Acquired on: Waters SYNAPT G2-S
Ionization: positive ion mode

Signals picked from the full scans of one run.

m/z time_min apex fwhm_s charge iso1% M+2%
379.281 11.12 1.6e3 5 - - -
303.229 11.12 1.4e3 4 - - -
913.793 11.12 1.4e3 31 - - -
832.731 11.12 1.4e3 44 - - -
195.036 11.12 1.3e3 117 - - -
896.719 11.12 1.2e3 34 - - -
479.970 11.12 1.1e3 53 - - -
198.940 11.12 9.8e2 30 - - -
516.782 11.12 9.0e2 25 - - -
450.744 11.12 8.0e2 17 - - -
469.292 11.13 1.0e3 23 - - -
424.896 11.13 1.0e3 37 - - -
407.852 11.13 9.5e2 37 - - -
428.835 11.13 7.9e2 16 - - -
188.917 11.15 1.7e3 111 - - -
174.128 11.15 1.4e3 157 - - -
524.364 11.15 1.4e3 7 - - -
927.764 11.15 1.3e3 34 - - -
939.778 11.15 1.1e3 29 - - -
204.889 11.15 1.0e3 38 - - -
250.894 11.15 9.7e2 38 - - -
439.912 11.15 9.4e2 32 - - -
524.665 11.15 8.8e2 24 - - -
587.547 11.15 7.9e2 30 - - -
229.893 11.15 7.2e2 10 - - -
349.271 11.17 1.0e3 5 - - -
422.833 11.17 9.6e2 19 - - -
838.696 11.17 9.4e2 30 - - -
370.282 11.17 9.4e2 31 - - -
583.436 11.17 8.4e2 29 - - -
940.832 11.17 7.4e2 13 - - -
731.473 11.17 6.6e2 8 - - -
853.669 11.17 6.6e2 9 - - -
861.722 11.19 1.1e3 6 - - -
149.023 11.19 1.0e3 13 - - -
116.986 11.19 9.7e2 15 - - -
401.214 11.19 9.2e2 12 - - -
163.039 11.19 9.1e2 12 - - -
495.314 11.19 9.0e2 17 - - -
736.172 11.19 7.6e2 9 - - -
